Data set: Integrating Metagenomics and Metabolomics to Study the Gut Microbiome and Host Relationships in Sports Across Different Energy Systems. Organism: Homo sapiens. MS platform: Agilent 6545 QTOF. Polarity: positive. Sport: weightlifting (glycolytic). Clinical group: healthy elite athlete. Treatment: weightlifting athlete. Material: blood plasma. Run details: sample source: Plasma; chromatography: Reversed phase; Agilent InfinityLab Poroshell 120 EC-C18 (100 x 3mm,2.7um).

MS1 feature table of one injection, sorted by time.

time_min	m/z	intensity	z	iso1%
17.12	1072.308	3.7e3	-	-
17.12	89.060	3.6e3	-	-
17.12	637.160	2.7e3	-	-
17.12	850.667	2.4e3	-	-
17.12	212.237	2.1e3	-	-
17.12	393.321	1.8e3	-	-
17.14	986.256	7.0e3	-	-
17.14	277.217	2.3e3	-	-
17.14	912.656	1.8e3	-	-
17.14	898.680	1.7e3	-	-
17.16	445.390	7.0e3	-	-
17.16	462.416	6.6e3	-	-
17.16	281.052	4.4e3	-	-
17.16	489.414	3.3e3	-	-
17.16	824.600	2.3e3	-	-
17.16	123.117	2.1e3	-	-
17.16	859.604	2.1e3	-	-
17.16	1056.296	2.0e3	-	-
17.16	720.589	1.9e3	-	-
17.16	942.342	1.8e3	3	98
17.16	549.455	1.6e3	-	-
17.17	523.437	7.9e3	-	-
17.17	505.427	7.6e3	-	-
17.17	789.562	6.6e3	-	-
17.17	401.363	4.9e3	-	-
17.17	833.645	4.6e3	-	-
17.17	889.807	3.7e3	-	-
17.17	828.607	3.6e3	1	65
17.17	545.418	3.6e3	-	-
17.17	563.430	3.3e3	-	-
17.17	149.046	3.2e3	-	-
17.17	599.463	3.0e3	-	-
17.17	695.512	2.9e3	-	-
17.17	1073.310	2.9e3	1	106
17.17	721.585	2.8e3	1	67
17.17	589.445	2.6e3	-	-
17.17	97.101	2.6e3	-	-
17.17	372.102	2.5e3	-	-
17.17	822.755	2.4e3	-	-
17.17	835.655	2.4e3	-	-
17.17	385.347	2.3e3	-	-
17.17	825.484	2.2e3	-	-
17.17	129.018	2.0e3	-	-
17.17	848.648	2.0e3	-	-
17.17	563.501	2.0e3	-	-
17.17	887.527	2.0e3	-	-
17.17	686.200	2.0e3	-	-
17.17	420.320	2.0e3	-	-
17.17	767.697	1.9e3	-	-
17.17	556.441	1.7e3	-	-
17.19	855.576	8.7e3	-	-
17.19	535.473	8.6e3	-	-
17.19	837.620	7.4e3	-	-
17.19	563.468	6.7e3	-	-
17.19	597.450	5.7e3	-	-
17.19	711.542	5.5e3	1	52
17.19	557.458	5.3e3	-	-
17.19	752.573	5.3e3	-	-
17.19	814.575	4.1e3	1	57
17.19	740.557	3.4e3	-	-
17.19	817.593	3.0e3	-	-
17.19	932.508	3.0e3	-	-
17.19	876.801	2.9e3	-	-
17.19	564.397	2.9e3	-	-
17.19	149.036	2.8e3	-	-
17.19	860.618	2.7e3	-	-
17.19	753.566	2.7e3	-	-
17.19	753.586	2.5e3	-	-
17.19	559.516	2.5e3	-	-
17.19	830.619	2.4e3	-	-
17.19	900.802	2.4e3	-	-
17.19	626.217	2.3e3	-	-
17.19	824.614	2.2e3	-	-
17.19	102.091	2.0e3	-	-
17.19	796.733	1.9e3	-	-
17.21	537.537	5.6e3	1	53
17.21	338.377	4.0e3	-	-
17.21	775.603	3.9e3	-	-
17.21	987.255	3.7e3	-	-
17.21	535.378	3.5e3	-	-
17.21	163.148	3.3e3	-	-
17.21	850.785	3.0e3	-	-
17.21	820.224	2.8e3	-	-
17.21	107.086	2.2e3	-	-
17.21	826.555	2.0e3	-	-
17.21	811.469	2.0e3	-	-
17.21	849.554	2.0e3	-	-
17.21	791.619	1.8e3	-	-
17.22	763.594	7.9e3	-	-
17.22	908.507	7.5e3	1	53
17.22	1015.269	4.9e3	-	-
17.22	866.500	3.0e3	1	69
17.22	445.368	2.4e3	-	-
17.22	888.486	2.2e3	-	-
17.22	755.604	2.2e3	-	-
17.22	1055.298	2.1e3	-	-
17.24	391.357	2.9e3	-	-
17.24	912.991	2.7e3	-	-
17.24	849.775	2.4e3	-	-
17.24	1036.776	2.4e3	-	-
17.24	933.511	1.8e3	-	-
17.24	401.342	1.8e3	-	-
17.26	133.086	3.5e3	-	-
17.26	614.536	3.0e3	-	-
17.26	754.577	2.6e3	-	-
17.26	740.643	1.8e3	-	-
17.26	890.498	1.7e3	-	-
17.27	1014.767	4.4e3	-	-
17.27	402.359	2.9e3	-	-
17.27	754.566	2.3e3	-	-
17.27	910.518	2.2e3	-	-
17.27	885.512	2.0e3	-	-
17.27	135.043	1.8e3	-	-
17.27	802.582	1.8e3	-	-
17.27	988.253	1.7e3	-	-
17.27	923.471	1.7e3	-	-
17.29	573.450	2.8e3	-	-
17.29	854.625	2.7e3	-	-
17.29	591.432	2.6e3	-	-
17.29	819.225	2.6e3	-	-
17.29	898.461	2.3e3	-	-
17.29	775.549	1.9e3	-	-
17.30	883.495	4.6e3	-	-
17.30	778.573	4.2e3	-	-
17.30	184.087	3.3e3	-	-
17.30	840.640	2.3e3	-	-
17.32	854.654	2.9e3	-	-
17.32	429.089	2.7e3	-	-
17.32	878.474	2.1e3	-	-
17.32	769.706	1.9e3	-	-
17.34	772.619	8.8e3	-	-
17.34	564.471	4.0e3	-	-
17.34	974.478	2.5e3	-	-
17.34	340.354	2.1e3	-	-
17.34	993.755	2.0e3	-	-
17.34	796.733	1.8e3	-	-
17.35	93.034	7.3e3	-	-
17.35	568.429	6.4e3	-	-
17.35	279.160	6.3e3	-	-
17.35	569.433	4.2e3	-	-
17.35	113.133	2.8e3	-	-
17.35	569.480	1.9e3	-	-
17.35	462.417	1.9e3	-	-
17.35	752.519	1.7e3	-	-
17.35	256.300	1.6e3	-	-
17.37	561.488	4.4e3	1	48
17.37	1015.770	3.1e3	-	-
17.37	503.109	2.9e3	-	-
17.37	601.480	2.8e3	-	-
17.37	927.328	2.6e3	-	-
17.37	675.542	2.2e3	-	-
17.37	1037.280	2.1e3	-	-
17.37	393.322	2.1e3	-	-
17.37	631.483	1.7e3	-	-
17.37	851.791	1.5e3	-	-
17.39	579.498	7.4e3	-	-
17.39	454.374	3.0e3	-	-
17.39	924.352	2.1e3	-	-
17.39	855.627	2.0e3	-	-
17.39	765.586	1.5e3	-	-
17.40	101.060	5.3e3	-	-
17.40	393.299	4.3e3	-	-
17.40	516.425	4.1e3	-	-
17.40	111.044	3.6e3	-	-
17.40	95.086	2.1e3	-	-
17.40	355.285	1.7e3	-	-
17.42	864.489	4.8e3	-	-
17.42	371.316	4.6e3	-	-
17.42	601.527	2.6e3	-	-
17.42	446.121	2.0e3	-	-
17.42	791.625	1.9e3	-	-
17.44	617.512	2.4e3	-	-
17.44	719.578	1.9e3	-	-
17.44	184.111	1.4e3	-	-
17.45	312.327	5.9e3	-	-
17.45	907.496	5.2e3	-	-
17.45	818.225	3.3e3	-	-
17.45	993.255	2.8e3	-	-
17.45	835.240	2.5e3	-	-
17.45	717.590	2.2e3	-	-
17.45	779.581	2.0e3	-	-
17.45	748.610	1.9e3	-	-
17.45	793.052	1.8e3	-	-
17.45	830.622	1.5e3	-	-
17.47	798.630	4.8e3	-	-
17.47	927.667	2.7e3	-	-
17.47	753.564	2.3e3	-	-
17.47	589.445	2.3e3	-	-
17.47	791.635	2.1e3	-	-
17.47	753.589	2.0e3	-	-
17.47	744.672	1.8e3	-	-
17.47	842.621	1.8e3	-	-
17.47	857.582	1.6e3	-	-
17.49	883.640	2.0e3	-	-
17.49	928.330	1.8e3	-	-
17.49	755.544	1.7e3	-	-
17.49	573.448	1.7e3	-	-
17.50	832.241	6.3e3	-	-
17.50	515.414	4.2e3	-	-
17.50	792.668	2.6e3	-	-
17.50	913.326	2.2e3	-	-
17.50	584.480	2.1e3	-	-
17.50	939.033	1.8e3	-	-
17.50	777.586	1.7e3	-	-
17.52	431.353	5.9e3	1	39
17.52	833.242	5.5e3	1	72
17.52	111.081	3.7e3	-	-
17.52	532.440	2.6e3	-	-
17.52	1016.272	1.8e3	-	-
17.52	366.373	1.5e3	-	-
17.54	128.107	8.2e3	-	-
17.54	97.101	8.2e3	-	-
17.54	296.295	8.2e3	-	-
17.54	135.117	7.4e3	-	-
17.54	150.027	6.7e3	-	-
17.54	100.076	6.6e3	-	-
17.54	777.233	6.5e3	1	61
17.54	109.101	5.9e3	-	-
17.54	776.233	5.8e3	-	-
17.54	111.117	5.6e3	-	-
17.54	888.803	5.5e3	-	-
17.54	121.101	5.3e3	-	-
17.54	149.133	4.7e3	-	-
17.54	55.055	4.6e3	-	-
17.54	1000.789	4.4e3	1	88
17.54	71.086	3.5e3	-	-
17.54	123.117	3.3e3	-	-
17.54	95.086	3.3e3	-	-
17.54	139.112	3.3e3	-	-
17.54	685.437	3.3e3	-	-
17.54	83.086	3.1e3	-	-
17.54	599.465	2.9e3	-	-
17.54	765.534	2.8e3	-	-
17.54	537.396	2.8e3	-	-
17.54	107.086	2.5e3	-	-
17.54	656.513	2.2e3	-	-
17.54	874.787	2.2e3	-	-
17.54	399.250	2.2e3	-	-
17.54	212.238	2.0e3	-	-
17.54	1054.296	2.0e3	-	-
17.54	778.693	1.9e3	-	-
17.54	796.734	1.9e3	-	-
17.54	447.347	1.9e3	-	-
17.54	304.333	1.8e3	-	-
17.54	863.790	1.7e3	-	-
17.54	230.248	1.6e3	-	-
17.55	848.771	3.4e3	-	-
17.55	163.148	3.3e3	-	-
17.55	81.070	2.7e3	-	-
17.55	545.418	2.1e3	-	-
17.55	775.552	2.0e3	-	-
17.55	600.469	2.0e3	-	-
17.55	809.741	1.7e3	-	-
17.55	431.393	1.7e3	-	-
17.55	102.091	1.6e3	-	-
17.55	850.606	1.5e3	-	-
17.57	398.343	3.5e3	-	-
17.57	865.528	2.4e3	-	-
17.57	675.539	1.7e3	-	-
17.57	723.540	1.6e3	-	-
17.57	795.729	1.4e3	-	-
17.59	764.527	6.2e3	-	-
17.59	922.467	2.8e3	-	-
17.59	1036.779	1.5e3	-	-
17.60	628.376	5.0e3	1	45
17.60	682.635	3.1e3	-	-
17.60	773.653	2.7e3	-	-
17.60	755.540	2.1e3	-	-
17.60	898.462	1.9e3	-	-
17.60	756.670	1.8e3	-	-
17.60	883.639	1.5e3	-	-
17.60	975.482	1.4e3	-	-
17.62	840.630	2.1e3	-	-
17.62	862.632	2.0e3	-	-
17.62	836.679	1.9e3	-	-
17.62	481.286	1.8e3	-	-
17.62	749.575	1.7e3	-	-
17.62	801.619	1.6e3	-	-
17.62	809.717	1.6e3	-	-
17.62	950.479	1.6e3	-	-
17.62	256.300	1.3e3	-	-
17.63	920.455	4.8e3	1	59
17.63	347.178	4.5e3	-	-
17.63	972.467	4.4e3	1	58
17.63	928.003	2.2e3	-	-
17.63	741.529	1.9e3	-	-
17.63	719.536	1.8e3	-	-
17.63	716.520	1.8e3	-	-
17.63	836.240	1.6e3	-	-
17.63	910.516	1.5e3	-	-
17.65	849.551	2.3e3	-	-
17.65	884.665	2.2e3	-	-
17.65	753.590	1.8e3	-	-
17.65	505.424	1.8e3	-	-
17.65	846.635	1.6e3	-	-
17.65	898.607	1.2e3	-	-
17.67	828.613	2.0e3	-	-
17.67	703.502	1.8e3	-	-
17.67	808.081	1.3e3	-	-
17.68	579.499	8.1e3	1	43
17.68	597.509	5.5e3	1	48
17.68	799.667	4.0e3	-	-
17.68	578.487	2.2e3	-	-
17.68	976.493	1.8e3	-	-
17.68	722.538	1.8e3	-	-
17.68	885.513	1.8e3	-	-
17.68	902.481	1.8e3	-	-
17.68	795.068	1.6e3	-	-
17.68	710.543	1.5e3	-	-
17.70	876.571	2.1e3	-	-
17.70	846.544	1.4e3	-	-
17.72	872.541	4.4e3	1	58
17.72	789.559	4.2e3	-	-
17.72	223.064	4.1e3	-	-
17.72	299.062	2.1e3	-	-
17.72	777.574	1.9e3	-	-
17.73	341.018	7.1e3	1	31
17.73	541.162	3.7e3	-	-
17.73	297.081	3.1e3	-	-
17.73	806.059	2.8e3	-	-
17.73	326.966	1.9e3	-	-
17.73	418.035	1.9e3	-	-
17.73	207.033	1.8e3	-	-
17.73	801.678	1.8e3	-	-
17.75	764.556	5.3e3	-	-
17.75	523.136	3.0e3	-	-
17.75	765.549	3.0e3	-	-
17.75	681.492	2.8e3	-	-
17.75	557.095	2.6e3	-	-
17.75	596.498	2.0e3	-	-
17.75	708.543	1.9e3	-	-
17.75	284.049	1.7e3	-	-
17.75	830.622	1.6e3	-	-
17.75	829.612	1.5e3	-	-
17.77	221.085	4.4e3	-	-
17.77	391.286	4.1e3	-	-
17.77	121.028	3.6e3	-	-
17.77	816.637	2.7e3	-	-
17.77	824.613	2.5e3	-	-
17.77	618.479	2.4e3	-	-
17.77	794.060	2.2e3	-	-
17.77	774.660	2.0e3	-	-
17.77	298.381	2.0e3	-	-
17.77	149.069	1.9e3	-	-
17.77	356.071	1.5e3	-	-
17.77	283.264	1.5e3	-	-
17.78	820.581	6.0e3	1	57
17.78	822.633	5.7e3	1	53
17.78	149.059	2.9e3	-	-
17.78	793.052	2.6e3	-	-
17.78	840.638	2.5e3	-	-
17.78	874.555	2.4e3	-	-
17.78	728.524	2.1e3	-	-
17.78	734.608	2.1e3	-	-
17.80	824.557	7.8e3	1	61
17.80	752.564	4.0e3	-	-
17.80	824.650	3.0e3	-	-
17.80	754.577	2.8e3	-	-
17.80	753.579	2.7e3	-	-
17.80	755.605	2.7e3	-	-
17.80	923.475	1.6e3	-	-
17.82	659.483	4.9e3	2	53
17.82	747.607	4.6e3	1	45
17.82	147.066	4.4e3	-	-
17.82	774.543	2.6e3	1	76
17.82	177.113	2.3e3	-	-
17.82	835.664	2.3e3	-	-
17.82	720.593	2.1e3	-	-
17.82	864.518	2.1e3	-	-
17.82	830.610	1.8e3	-	-
17.82	734.619	1.6e3	-	-
17.83	889.525	2.8e3	-	-
17.83	833.647	2.5e3	-	-
17.83	729.711	2.3e3	-	-
17.83	728.569	2.1e3	-	-
17.83	793.652	2.0e3	-	-
17.83	719.578	1.9e3	-	-
17.85	253.254	7.3e3	-	-
17.85	312.327	6.5e3	-	-
17.85	635.463	5.3e3	1	39
17.85	754.540	4.3e3	1	61
17.85	263.238	4.1e3	-	-
17.85	799.567	3.5e3	-	-
17.85	791.629	3.4e3	-	-
17.85	826.553	2.8e3	-	-
17.85	774.649	2.4e3	-	-
17.85	820.673	2.2e3	-	-
17.85	775.629	2.0e3	-	-
17.85	717.590	1.9e3	-	-
17.87	799.538	5.1e3	1	70
17.87	799.603	4.5e3	-	-
17.87	317.269	3.8e3	-	-
17.87	923.496	2.9e3	-	-
17.87	813.560	2.8e3	-	-
17.87	95.086	2.7e3	-	-
17.87	71.086	2.5e3	-	-
17.87	724.526	2.2e3	-	-
17.87	928.482	2.1e3	-	-
17.87	960.418	1.6e3	-	-
17.87	801.687	1.6e3	-	-
